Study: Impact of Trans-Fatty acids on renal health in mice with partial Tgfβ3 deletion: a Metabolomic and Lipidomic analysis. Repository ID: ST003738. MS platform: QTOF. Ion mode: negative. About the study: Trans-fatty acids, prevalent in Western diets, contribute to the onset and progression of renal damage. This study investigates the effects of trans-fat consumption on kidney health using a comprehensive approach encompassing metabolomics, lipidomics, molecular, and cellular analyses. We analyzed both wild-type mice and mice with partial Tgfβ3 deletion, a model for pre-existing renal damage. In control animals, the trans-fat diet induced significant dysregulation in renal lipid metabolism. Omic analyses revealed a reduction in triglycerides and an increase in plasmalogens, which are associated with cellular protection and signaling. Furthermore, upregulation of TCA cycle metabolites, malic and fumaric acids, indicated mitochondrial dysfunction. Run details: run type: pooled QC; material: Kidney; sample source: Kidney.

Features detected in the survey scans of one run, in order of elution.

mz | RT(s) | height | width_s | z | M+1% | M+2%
398.889 | 1603 | 1.0e3 | 30 | - | - | -
157.932 | 1603 | 9.6e2 | 30 | - | - | -
180.913 | 1604 | 1.6e3 | 33 | - | - | -
1024.933 | 1604 | 9.9e2 | 9 | - | - | -
96.939 | 1604 | 9.9e2 | 15 | - | - | -
219.966 | 1604 | 9.5e2 | 15 | - | - | -
146.987 | 1604 | 9.1e2 | 14 | - | - | -
726.964 | 1605 | 1.0e3 | 173 | - | - | -
224.997 | 1605 | 9.5e2 | 44 | - | - | -
474.977 | 1606 | 1.2e3 | 75 | - | - | -
139.006 | 1606 | 9.4e2 | 62 | - | - | -
322.892 | 1607 | 1.0e3 | 11 | - | - | -
191.000 | 1607 | 9.1e2 | 6 | - | - | -
180.900 | 1608 | 2.2e3 | 33 | - | - | -
294.953 | 1608 | 2.1e3 | 589 | - | - | -
116.986 | 1608 | 1.7e3 | 247 | - | - | -
187.944 | 1608 | 1.1e3 | 22 | - | - | -
398.883 | 1608 | 1.1e3 | 31 | - | - | -
207.920 | 1608 | 9.2e2 | 12 | - | - | -
393.172 | 1609 | 1.9e3 | 703 | - | - | -
150.961 | 1609 | 1.1e3 | 25 | - | - | -
165.938 | 1609 | 1.0e3 | 129 | - | - | -
104.959 | 1609 | 9.6e2 | 11 | - | - | -
117.936 | 1609 | 9.2e2 | 8 | - | - | -
160.976 | 1610 | 2.3e3 | 21 | - | - | -
269.131 | 1610 | 1.3e3 | 214 | - | - | -
356.923 | 1610 | 9.1e2 | 9 | - | - | -
94.919 | 1611 | 1.5e3 | 170 | - | - | -
974.936 | 1611 | 1.2e3 | 621 | - | - | -
538.961 | 1612 | 1.7e3 | 403 | - | - | -
439.892 | 1612 | 9.5e2 | 8 | - | - | -
163.978 | 1612 | 9.2e2 | 56 | - | - | -
160.988 | 1613 | 3.1e3 | 57 | - | - | -
93.910 | 1613 | 2.8e3 | 471 | - | - | -
118.980 | 1613 | 1.5e3 | 310 | - | - | -
178.977 | 1613 | 1.5e3 | 16 | - | - | -
411.880 | 1613 | 9.2e2 | 15 | - | - | -
162.932 | 1613 | 9.0e2 | 21 | - | - | -
180.905 | 1614 | 1.9e3 | 13 | - | - | -
574.970 | 1614 | 1.0e3 | 59 | - | - | -
322.890 | 1615 | 1.3e3 | 46 | - | - | -
1024.944 | 1615 | 1.1e3 | 29 | - | - | -
131.969 | 1615 | 1.1e3 | 8 | - | - | -
362.969 | 1615 | 9.5e2 | 19 | - | - | -
188.948 | 1616 | 1.3e3 | 56 | - | - | -
398.884 | 1616 | 1.2e3 | 29 | - | - | -
946.949 | 1616 | 1.0e3 | 516 | - | - | -
187.943 | 1617 | 1.5e3 | 261 | - | - | -
260.915 | 1617 | 9.0e2 | 17 | - | - | -
696.967 | 1617 | 8.9e2 | 71 | - | - | -
387.878 | 1617 | 8.9e2 | 65 | - | - | -
114.949 | 1618 | 1.2e3 | 331 | - | - | -
254.930 | 1618 | 9.6e2 | 15 | - | - | -
123.878 | 1618 | 9.6e2 | 48 | - | - | -
137.899 | 1619 | 1.2e3 | 39 | - | - | -
263.869 | 1621 | 1.1e3 | 65 | - | - | -
734.824 | 1622 | 9.1e2 | 32 | - | - | -
160.842 | 1623 | 1.9e3 | 214 | - | - | -
236.928 | 1623 | 9.8e2 | 19 | - | - | -
180.905 | 1624 | 2.1e3 | 15 | - | - | -
272.958 | 1626 | 9.6e2 | 13 | - | - | -
188.933 | 1627 | 1.3e3 | 16 | - | - | -
178.992 | 1627 | 1.2e3 | 93 | - | - | -
146.987 | 1627 | 9.3e2 | 7 | - | - | -
135.902 | 1628 | 3.1e3 | 287 | - | - | -
688.950 | 1628 | 2.8e3 | 534 | - | - | -
889.939 | 1628 | 9.2e2 | 26 | - | - | -
135.912 | 1630 | 2.5e3 | 47 | - | - | -
638.953 | 1630 | 2.5e3 | 474 | - | - | -
160.976 | 1630 | 2.2e3 | 7 | - | - | -
233.945 | 1630 | 1.0e3 | 11 | - | - | -
137.906 | 1630 | 9.4e2 | 9 | - | - | -
248.902 | 1630 | 9.0e2 | 16 | - | - | -
207.920 | 1631 | 9.3e2 | 50 | - | - | -
375.844 | 1632 | 1.2e3 | 418 | - | - | -
455.865 | 1633 | 1.0e3 | 45 | - | - | -
406.862 | 1635 | 1.4e3 | 581 | - | - | -
592.836 | 1635 | 1.1e3 | 381 | - | - | -
291.884 | 1635 | 9.1e2 | 34 | - | - | -
288.936 | 1636 | 3.6e3 | 540 | - | - | -
178.977 | 1636 | 1.5e3 | 10 | - | - | -
507.875 | 1637 | 9.8e2 | 63 | - | - | -
165.041 | 1638 | 9.2e2 | 25 | - | - | -
163.978 | 1638 | 9.1e2 | 23 | - | - | -
99.945 | 1639 | 1.7e3 | 419 | - | - | -
235.999 | 1639 | 1.4e3 | 380 | - | - | -
143.937 | 1639 | 1.2e3 | 17 | - | - | -
225.897 | 1640 | 1.2e3 | 36 | - | - | -
170.871 | 1641 | 1.2e3 | 44 | - | - | -
154.992 | 1642 | 1.9e3 | 41 | - | - | -
1088.925 | 1642 | 9.0e2 | 64 | - | - | -
236.927 | 1644 | 1.0e3 | 7 | - | - | -
180.906 | 1645 | 1.8e3 | 8 | - | - | -
728.809 | 1646 | 8.9e2 | 94 | - | - | -
362.969 | 1649 | 9.7e2 | 34 | - | - | -
294.887 | 1651 | 9.0e2 | 23 | - | - | -
180.913 | 1652 | 1.7e3 | 25 | - | - | -
1024.931 | 1652 | 1.1e3 | 19 | - | - | -
143.939 | 1652 | 9.9e2 | 12 | - | - | -
180.900 | 1653 | 2.2e3 | 25 | - | - | -
